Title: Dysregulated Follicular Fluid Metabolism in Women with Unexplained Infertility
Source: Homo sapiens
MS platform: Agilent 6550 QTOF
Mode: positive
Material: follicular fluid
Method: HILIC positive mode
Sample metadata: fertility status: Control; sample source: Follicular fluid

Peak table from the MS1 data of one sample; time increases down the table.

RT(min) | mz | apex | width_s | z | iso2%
0.40 | 251.1150 | 2.1e3 | 34 | - | -
0.40 | 244.1190 | 1.8e3 | 39 | - | -
0.53 | 271.1737 | 2.0e3 | 39 | - | -
0.53 | 407.2267 | 1.6e3 | 39 | - | -
0.63 | 266.1040 | 2.8e3 | 29 | - | -
0.63 | 266.1197 | 2.3e3 | 29 | - | -
0.63 | 652.4057 | 1.8e3 | 22 | - | -
0.69 | 223.1526 | 1.8e3 | 39 | - | -
0.69 | 310.1824 | 1.8e3 | 39 | - | -
0.69 | 141.0352 | 1.6e3 | 22 | - | -
0.76 | 527.3977 | 2.2e3 | 39 | - | -
0.76 | 132.1022 | 2.0e3 | 34 | - | -
0.76 | 289.0879 | 1.8e3 | 39 | - | -
0.76 | 438.2027 | 1.6e3 | 25 | - | -
0.82 | 426.2052 | 1.9e3 | 39 | - | -
1.00 | 284.2918 | 7.7e3 | 19 | - | -
1.00 | 549.4818 | 6.8e3 | 13 | - | -
1.00 | 553.3852 | 6.5e3 | 11 | - | -
1.05 | 854.5729 | 9.3e3 | 10 | - | -
1.05 | 556.4364 | 8.7e3 | 15 | - | -
1.05 | 571.4214 | 8.7e3 | 19 | - | -
1.05 | 600.4624 | 8.5e3 | 16 | - | -
1.05 | 572.4307 | 7.5e3 | 10 | - | -
1.05 | 644.4873 | 6.7e3 | 18 | - | -
1.05 | 688.5118 | 5.9e3 | 11 | - | -
1.05 | 571.4517 | 4.0e3 | 27 | - | -
1.08 | 625.2693 | 9.4e3 | 13 | - | -
1.08 | 133.0986 | 9.2e3 | 10 | - | -
1.08 | 386.2351 | 8.3e3 | 8 | - | -
1.08 | 133.0837 | 8.2e3 | 18 | - | -
1.08 | 325.2229 | 7.9e3 | 15 | - | -
1.08 | 109.0996 | 7.2e3 | 10 | - | -
1.08 | 427.3005 | 7.2e3 | 16 | - | -
1.13 | 117.0677 | 9.3e3 | 18 | - | -
1.13 | 904.8169 | 9.0e3 | 15 | - | -
1.13 | 328.2300 | 8.5e3 | 7 | - | -
1.13 | 446.2938 | 8.2e3 | 7 | - | -
1.13 | 314.2166 | 8.1e3 | 7 | - | -
1.13 | 328.1947 | 6.5e3 | 10 | - | -
1.13 | 718.8081 | 5.4e3 | 7 | - | -
1.17 | 371.2247 | 5.0e3 | 20 | - | -
1.26 | 826.6550 | 7.6e3 | 40 | - | -
1.26 | 124.9984 | 4.3e3 | 36 | - | -
1.26 | 716.5551 | 3.4e3 | 45 | - | -
1.26 | 866.6494 | 2.2e3 | 29 | - | -
1.34 | 854.6873 | 8.0e3 | 27 | 1 | -
1.34 | 822.5318 | 7.4e3 | 15 | 1 | -
1.34 | 848.5478 | 7.2e3 | 72 | 1 | -
1.34 | 283.1724 | 4.1e3 | 24 | - | -
1.34 | 817.6096 | 3.8e3 | 25 | - | -
1.34 | 850.5607 | 3.6e3 | 83 | - | -
1.34 | 857.5781 | 3.1e3 | 20 | - | -
1.34 | 358.2367 | 2.1e3 | 16 | - | -
1.34 | 740.5470 | 1.9e3 | 13 | - | -
1.37 | 322.2459 | 8.3e3 | 19 | - | -
1.37 | 248.2191 | 8.3e3 | 25 | - | -
1.37 | 219.1719 | 6.6e3 | 19 | - | -
1.37 | 413.3001 | 6.2e3 | 13 | - | -
1.37 | 419.2295 | 3.8e3 | 13 | - | -
1.37 | 239.1467 | 3.6e3 | 54 | - | -
1.37 | 605.5405 | 3.5e3 | 16 | - | -
1.37 | 106.0849 | 2.9e3 | 27 | - | -
1.37 | 415.3161 | 2.9e3 | 22 | - | -
1.37 | 803.5965 | 2.8e3 | 14 | - | -
1.37 | 125.1056 | 2.7e3 | 15 | - | -
1.37 | 632.6265 | 2.3e3 | 13 | - | -
1.37 | 854.5618 | 2.0e3 | 18 | - | -
1.37 | 523.4654 | 1.8e3 | 23 | - | -
1.42 | 243.1808 | 8.7e3 | 31 | 2 | -
1.42 | 208.1520 | 3.3e3 | 19 | - | -
1.47 | 250.9851 | 8.7e3 | 14 | - | -
1.47 | 776.5612 | 8.4e3 | 37 | 1 | 48
1.47 | 751.5562 | 8.2e3 | 35 | - | -
1.47 | 779.5949 | 7.5e3 | 37 | - | -
1.47 | 831.6256 | 5.2e3 | 26 | - | -
1.47 | 189.1002 | 4.5e3 | 17 | - | -
1.47 | 153.0641 | 4.0e3 | 12 | - | -
1.47 | 678.5520 | 2.9e3 | 28 | - | -
1.47 | 830.6888 | 2.7e3 | 98 | - | -
1.47 | 608.6639 | 2.4e3 | 19 | - | -
1.47 | 627.5280 | 2.3e3 | 14 | - | -
1.47 | 391.2799 | 2.1e3 | 59 | - | -
1.47 | 397.2080 | 1.9e3 | 59 | - | -
1.51 | 723.5330 | 8.0e3 | 46 | - | -
1.51 | 567.4248 | 7.0e3 | 18 | - | -
1.51 | 839.6874 | 6.4e3 | 42 | 1 | -
1.51 | 718.8084 | 5.5e3 | 37 | 1 | -
1.51 | 715.5679 | 3.9e3 | 37 | - | -
1.51 | 412.2779 | 3.7e3 | 18 | - | -
1.51 | 685.5569 | 3.0e3 | 37 | - | -
1.51 | 428.3687 | 2.9e3 | 25 | - | -
1.51 | 448.3378 | 2.7e3 | 28 | - | -
1.51 | 841.7044 | 2.6e3 | 41 | - | -
1.51 | 804.6807 | 2.1e3 | 43 | - | -
1.51 | 142.1214 | 1.6e3 | 15 | - | -
1.57 | 746.8394 | 6.5e3 | 37 | 1 | -
1.57 | 431.3108 | 5.8e3 | 18 | - | -
1.57 | 740.5153 | 5.0e3 | 43 | - | -
1.57 | 422.3224 | 3.0e3 | 31 | - | -
1.57 | 739.5084 | 2.5e3 | 34 | - | -
1.57 | 268.2605 | 2.4e3 | 22 | - | -
1.57 | 243.2852 | 1.9e3 | 95 | - | -
1.62 | 302.1934 | 3.5e3 | 47 | - | -
1.62 | 533.3931 | 2.2e3 | 66 | - | -
1.62 | 577.3625 | 2.1e3 | 18 | - | -
1.62 | 155.0806 | 1.8e3 | 40 | - | -
1.62 | 680.5027 | 1.7e3 | 18 | - | -
1.62 | 746.5050 | 1.7e3 | 22 | - | -
1.66 | 443.2748 | 7.6e3 | 16 | - | -
1.66 | 699.3995 | 4.3e3 | 13 | - | -
1.66 | 221.1680 | 4.1e3 | 25 | - | -
1.66 | 123.1155 | 2.6e3 | 18 | - | -
1.66 | 385.3391 | 2.6e3 | 22 | - | -
1.66 | 346.1390 | 2.2e3 | 59 | - | -
1.66 | 310.3069 | 1.7e3 | 37 | - | -
1.72 | 240.2296 | 3.6e3 | 41 | - | -
1.72 | 354.1666 | 3.1e3 | 48 | - | -
1.72 | 137.0248 | 1.9e3 | 41 | - | -
1.72 | 476.2490 | 1.9e3 | 64 | - | -
1.72 | 567.5674 | 1.7e3 | 45 | - | -
1.76 | 897.6273 | 4.7e3 | 41 | 1 | -
1.76 | 647.5053 | 3.7e3 | 44 | - | -
1.76 | 358.2914 | 3.2e3 | 34 | - | -
1.76 | 697.5183 | 3.1e3 | 40 | - | -
1.76 | 368.1816 | 2.6e3 | 50 | - | -
1.76 | 366.1667 | 2.3e3 | 41 | - | -
1.76 | 157.1429 | 2.2e3 | 42 | - | -
1.76 | 494.2605 | 2.0e3 | 66 | - | -
1.76 | 362.1709 | 1.8e3 | 70 | - | -
1.76 | 700.5250 | 1.8e3 | 38 | - | -
1.76 | 235.1163 | 1.7e3 | 16 | - | -
1.84 | 952.6209 | 7.3e3 | 31 | 1 | -
1.84 | 204.0666 | 4.4e3 | 46 | - | -
1.84 | 446.2373 | 4.3e3 | 25 | - | -
1.84 | 185.1368 | 3.3e3 | 31 | - | -
1.84 | 118.1212 | 3.0e3 | 19 | - | -
1.84 | 343.2917 | 2.8e3 | 34 | - | -
1.84 | 160.1067 | 2.4e3 | 44 | - | -
1.84 | 369.4245 | 2.2e3 | 85 | - | -
1.84 | 174.1217 | 2.2e3 | 28 | - | -
1.84 | 407.1928 | 2.0e3 | 83 | - | -
1.84 | 218.0835 | 2.0e3 | 41 | - | -
1.84 | 258.2765 | 1.8e3 | 16 | - | -
1.88 | 372.3066 | 7.5e3 | 29 | - | -
1.88 | 721.4989 | 5.2e3 | 40 | - | -
1.88 | 159.0452 | 4.1e3 | 46 | - | -
1.88 | 218.2091 | 2.9e3 | 56 | - | -
1.88 | 133.0760 | 2.6e3 | 11 | - | -
1.88 | 774.8699 | 2.2e3 | 31 | - | -
1.88 | 539.5360 | 2.0e3 | 34 | - | -
1.88 | 280.1364 | 1.9e3 | 20 | - | -
1.88 | 433.2077 | 1.8e3 | 35 | - | -
1.88 | 594.5949 | 1.8e3 | 66 | - | -
1.88 | 211.1176 | 1.6e3 | 53 | - | -
1.93 | 142.0958 | 5.6e3 | 51 | - | -
1.93 | 118.0849 | 4.9e3 | 43 | - | -
1.93 | 980.6508 | 4.0e3 | 40 | 1 | -
1.93 | 150.1106 | 2.9e3 | 40 | - | -
1.93 | 249.0743 | 2.9e3 | 48 | - | -
1.93 | 356.2778 | 2.6e3 | 35 | - | -
1.93 | 515.4076 | 2.6e3 | 43 | - | -
1.93 | 516.4165 | 2.3e3 | 40 | - | -
1.93 | 351.1738 | 2.1e3 | 40 | - | -
1.93 | 398.1959 | 1.6e3 | 48 | - | -
1.93 | 438.3742 | 1.6e3 | 36 | - | -
1.99 | 532.3938 | 6.1e3 | 28 | - | -
1.99 | 230.2452 | 5.1e3 | 46 | - | -
1.99 | 976.6205 | 4.3e3 | 49 | 1 | -
1.99 | 978.6335 | 3.3e3 | 47 | 1 | -
1.99 | 569.4548 | 2.9e3 | 13 | - | -
1.99 | 775.6384 | 2.6e3 | 19 | - | -
1.99 | 421.2078 | 2.5e3 | 57 | - | -
1.99 | 474.2625 | 2.0e3 | 31 | - | -
1.99 | 584.4672 | 1.9e3 | 87 | - | -
1.99 | 311.1613 | 1.5e3 | 19 | - | -
2.03 | 417.2224 | 3.6e3 | 13 | - | -
2.03 | 901.6773 | 3.1e3 | 22 | - | -
2.03 | 343.2636 | 2.8e3 | 22 | - | -
2.03 | 872.5446 | 1.8e3 | 28 | - | -
2.03 | 281.2923 | 1.6e3 | 34 | - | -
2.10 | 846.6287 | 9.3e3 | 25 | - | -
2.10 | 904.7044 | 8.2e3 | 27 | 1 | -
2.10 | 902.6893 | 6.7e3 | 22 | 1 | -
2.10 | 856.5736 | 5.7e3 | 25 | 1 | -
2.10 | 872.6435 | 4.9e3 | 22 | - | -
2.10 | 844.5173 | 3.4e3 | 72 | 1 | -
2.10 | 862.6238 | 3.2e3 | 26 | - | -
2.10 | 868.6473 | 3.1e3 | 85 | 1 | 53
2.10 | 854.5613 | 2.5e3 | 18 | - | -
2.10 | 859.5933 | 2.4e3 | 22 | - | -
2.10 | 845.6319 | 1.9e3 | 11 | - | -
2.14 | 841.6277 | 2.9e3 | 90 | - | -
2.14 | 866.6465 | 2.3e3 | 28 | - | -
2.14 | 861.6103 | 2.0e3 | 18 | - | -
2.14 | 699.3987 | 1.9e3 | 16 | - | -
2.14 | 141.1368 | 1.7e3 | 25 | - | -
2.18 | 764.5434 | 2.8e3 | 36 | 1 | -
2.25 | 754.5336 | 4.0e3 | 36 | 1 | -
2.25 | 577.3622 | 1.3e3 | 16 | - | -
2.29 | 842.6294 | 2.5e3 | 88 | 1 | -
